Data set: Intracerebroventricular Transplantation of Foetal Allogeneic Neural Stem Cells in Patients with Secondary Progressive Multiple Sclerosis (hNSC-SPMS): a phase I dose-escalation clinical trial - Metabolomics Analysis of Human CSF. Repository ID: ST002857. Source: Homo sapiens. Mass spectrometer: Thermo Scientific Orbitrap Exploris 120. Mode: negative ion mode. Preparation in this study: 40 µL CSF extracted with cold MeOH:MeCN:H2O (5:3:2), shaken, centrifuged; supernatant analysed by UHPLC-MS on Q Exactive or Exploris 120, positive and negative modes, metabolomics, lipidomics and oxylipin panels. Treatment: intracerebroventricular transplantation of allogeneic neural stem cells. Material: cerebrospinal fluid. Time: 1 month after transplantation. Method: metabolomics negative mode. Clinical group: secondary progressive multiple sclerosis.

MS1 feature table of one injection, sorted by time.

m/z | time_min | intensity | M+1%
677.4491 | 2.22 | 6.6e4 | -
207.1058 | 2.22 | 6.4e4 | -
391.0195 | 2.23 | 1.1e6 | -
893.1561 | 2.23 | 1.0e6 | 80
517.0461 | 2.23 | 9.0e5 | 28
136.8917 | 2.23 | 8.9e5 | -
283.2643 | 2.23 | 8.8e5 | -
241.1810 | 2.23 | 7.3e5 | -
403.2886 | 2.23 | 6.8e5 | -
463.0589 | 2.23 | 5.3e5 | -
301.0058 | 2.23 | 3.8e5 | -
279.1966 | 2.23 | 3.1e5 | -
377.0037 | 2.23 | 3.0e5 | -
544.0650 | 2.23 | 2.9e5 | -
617.4821 | 2.23 | 1.9e5 | -
897.1532 | 2.23 | 1.8e5 | -
153.8686 | 2.23 | 1.7e5 | -
393.1046 | 2.23 | 1.6e5 | -
611.3838 | 2.23 | 1.6e5 | -
343.2674 | 2.23 | 1.5e5 | -
656.1602 | 2.23 | 1.5e5 | 63
823.1149 | 2.23 | 1.5e5 | -
137.8918 | 2.23 | 1.2e5 | -
821.5668 | 2.23 | 1.1e5 | -
118.0159 | 2.23 | 1.1e5 | -
227.7936 | 2.23 | 1.0e5 | -
858.0945 | 2.23 | 1.0e5 | -
121.0295 | 2.23 | 1.0e5 | -
953.1224 | 2.23 | 9.9e4 | -
225.0076 | 2.23 | 8.4e5 | -
465.3072 | 2.23 | 3.6e5 | 30
283.1550 | 2.23 | 3.4e5 | -
451.0398 | 2.23 | 3.4e5 | -
670.1756 | 2.23 | 2.9e5 | 65
331.0504 | 2.23 | 2.3e5 | -
445.0847 | 2.23 | 2.2e5 | -
284.9745 | 2.23 | 2.1e5 | -
385.2599 | 2.23 | 1.9e5 | -
226.0072 | 2.23 | 1.6e5 | -
421.2992 | 2.23 | 1.5e5 | -
363.1852 | 2.23 | 1.1e5 | -
226.8014 | 2.23 | 1.1e5 | -
335.1173 | 2.23 | 1.1e5 | -
225.0320 | 2.23 | 1.1e5 | -
594.3757 | 2.23 | 1.1e5 | -
507.1216 | 2.23 | 1.0e5 | -
160.0378 | 2.23 | 9.6e4 | -
940.1612 | 2.23 | 9.5e4 | 87
955.1224 | 2.23 | 8.4e4 | -
807.1011 | 2.23 | 8.3e4 | -
358.0131 | 2.23 | 7.5e4 | -
119.0350 | 2.23 | 7.4e4 | -
561.4373 | 2.23 | 6.6e4 | -
311.2228 | 2.23 | 9.2e5 | 26
405.2858 | 2.23 | 6.1e5 | 29
225.1496 | 2.23 | 4.2e5 | -
391.2703 | 2.23 | 1.4e5 | -
119.9470 | 2.23 | 1.1e5 | -
341.1969 | 2.23 | 9.9e4 | -
134.0473 | 2.23 | 6.9e4 | -
240.0228 | 2.24 | 6.6e5 | -
381.2412 | 2.24 | 1.7e5 | -
501.4162 | 2.24 | 1.3e5 | -
146.9660 | 2.24 | 1.2e5 | -
127.8973 | 2.24 | 1.1e5 | -
647.1275 | 2.24 | 9.9e4 | -
413.1663 | 2.24 | 9.7e4 | -
115.0037 | 2.24 | 9.1e4 | -
389.0767 | 2.24 | 1.1e6 | -
563.3805 | 2.24 | 9.1e5 | -
259.1191 | 2.24 | 8.0e5 | -
435.0819 | 2.24 | 7.6e5 | -
83.0502 | 2.24 | 6.9e5 | -
339.1789 | 2.24 | 6.0e5 | -
426.0524 | 2.24 | 4.4e5 | -
803.1058 | 2.24 | 4.3e5 | 73
135.8948 | 2.24 | 3.1e5 | -
392.3172 | 2.24 | 3.0e5 | -
368.2654 | 2.24 | 2.7e5 | -
403.3248 | 2.24 | 2.3e5 | -
281.2487 | 2.24 | 2.0e5 | -
507.0309 | 2.24 | 1.7e5 | -
381.0295 | 2.24 | 1.7e5 | -
527.2532 | 2.24 | 1.5e5 | -
429.0473 | 2.24 | 1.3e5 | -
526.2033 | 2.24 | 1.2e5 | -
342.1726 | 2.24 | 1.2e5 | -
401.1407 | 2.24 | 1.2e5 | -
585.5282 | 2.24 | 1.0e5 | -
930.1326 | 2.24 | 1.0e5 | -
470.2863 | 2.24 | 9.6e4 | -
521.2192 | 2.24 | 8.0e4 | -
817.1574 | 2.24 | 7.9e4 | -
183.1391 | 2.25 | 6.0e5 | -
243.1966 | 2.25 | 5.5e5 | -
593.3732 | 2.25 | 2.6e5 | -
397.2543 | 2.25 | 1.2e5 | -
599.0603 | 2.25 | 8.1e5 | -
379.2160 | 2.26 | 1.1e6 | -
317.0552 | 2.26 | 1.1e6 | -
376.0237 | 2.26 | 7.0e5 | -
302.9850 | 2.26 | 5.5e5 | -
529.0709 | 2.26 | 3.2e5 | -
575.0703 | 2.26 | 2.5e5 | -
465.0746 | 2.26 | 2.3e5 | -
509.3619 | 2.26 | 1.2e6 | -
136.8632 | 2.26 | 8.3e5 | -
361.0811 | 2.26 | 7.9e5 | -
301.0410 | 2.26 | 7.1e5 | -
896.1543 | 2.26 | 5.4e5 | -
932.1313 | 2.26 | 4.4e5 | -
645.1303 | 2.26 | 4.3e5 | -
342.1774 | 2.26 | 3.2e5 | -
103.0401 | 2.26 | 3.2e5 | -
433.0665 | 2.27 | 1.3e6 | -
375.0420 | 2.27 | 9.6e5 | -
134.8661 | 2.27 | 9.2e5 | -
485.0200 | 2.27 | 7.9e5 | -
339.1998 | 2.27 | 7.5e5 | -
248.0799 | 2.27 | 5.8e5 | -
125.8991 | 2.27 | 4.1e5 | -
161.9137 | 2.27 | 3.2e5 | -
701.5940 | 2.27 | 2.9e5 | -
448.0633 | 2.27 | 7.1e5 | -
929.1329 | 2.27 | 5.2e5 | -
487.0172 | 2.27 | 5.2e5 | -
528.0705 | 2.27 | 4.7e5 | -
931.1310 | 2.27 | 4.3e5 | -
805.1043 | 2.27 | 3.6e5 | -
275.0364 | 2.27 | 2.7e5 | -
409.1363 | 2.27 | 2.3e5 | -
343.1709 | 2.28 | 1.3e6 | -
253.1421 | 2.28 | 1.3e6 | -
366.2225 | 2.28 | 1.2e6 | -
371.0659 | 2.28 | 8.5e5 | -
126.9647 | 2.28 | 7.9e5 | -
329.2884 | 2.28 | 4.6e5 | -
377.2904 | 2.28 | 3.4e5 | -
155.0017 | 2.28 | 3.7e5 | -
418.3436 | 2.28 | 2.0e5 | -
507.0125 | 2.28 | 1.2e6 | -
453.0910 | 2.28 | 9.0e5 | -
123.9021 | 2.28 | 8.4e5 | -
226.9869 | 2.28 | 8.1e5 | -
509.0094 | 2.28 | 8.0e5 | -
503.0694 | 2.28 | 6.7e5 | -
603.0530 | 2.28 | 5.1e5 | -
479.1083 | 2.28 | 4.8e5 | -
493.1239 | 2.28 | 3.4e5 | -
540.0924 | 2.28 | 2.2e5 | -
535.4038 | 2.28 | 1.4e5 | -
471.0796 | 2.29 | 1.4e6 | -
743.1393 | 2.29 | 7.5e5 | 61
581.1040 | 2.29 | 5.4e5 | -
953.1221 | 2.29 | 1.6e5 | -
505.0515 | 2.29 | 5.2e5 | -
408.2685 | 2.29 | 2.0e5 | -
617.4824 | 2.29 | 1.9e5 | -
272.2312 | 2.29 | 1.8e5 | -
523.0621 | 2.30 | 7.6e5 | -
595.1021 | 2.30 | 6.4e5 | 56
242.0384 | 2.30 | 5.0e5 | -
526.0909 | 2.30 | 4.7e5 | -
282.9950 | 2.30 | 4.3e5 | -
525.2013 | 2.30 | 4.1e5 | 39
227.0220 | 2.30 | 4.1e5 | -
311.0629 | 2.30 | 2.6e5 | -
527.2532 | 2.30 | 2.0e5 | -
954.1232 | 2.30 | 1.8e5 | -
255.1965 | 2.30 | 1.7e5 | -
147.9465 | 2.30 | 1.5e5 | -
127.8973 | 2.30 | 1.4e5 | -
317.0723 | 2.30 | 1.0e6 | -
356.0843 | 2.30 | 9.2e5 | -
463.0953 | 2.30 | 8.1e5 | 46
357.0138 | 2.30 | 8.1e5 | -
301.0059 | 2.30 | 7.1e5 | -
298.0507 | 2.30 | 5.9e5 | -
619.2833 | 2.30 | 4.8e5 | -
125.9003 | 2.30 | 4.4e5 | -
167.0202 | 2.30 | 3.4e5 | -
465.0562 | 2.30 | 2.0e5 | -
439.1828 | 2.30 | 1.8e5 | -
746.1181 | 2.30 | 1.7e5 | -
300.0803 | 2.30 | 1.5e5 | -
201.9060 | 2.30 | 1.0e5 | -
326.1878 | 2.31 | 3.1e5 | -
393.1047 | 2.31 | 2.1e5 | -
403.3249 | 2.31 | 2.1e5 | -
745.1179 | 2.31 | 1.8e5 | -
399.2752 | 2.31 | 1.7e5 | -
115.0037 | 2.31 | 1.6e5 | -
366.1678 | 2.31 | 1.5e5 | -
667.1185 | 2.31 | 1.0e5 | -
367.2132 | 2.31 | 1.1e6 | 19
595.1195 | 2.31 | 8.4e5 | 42
271.2278 | 2.31 | 7.6e5 | -
593.1223 | 2.31 | 6.6e5 | -
662.0561 | 2.31 | 5.9e5 | 50
487.0170 | 2.31 | 5.5e5 | -
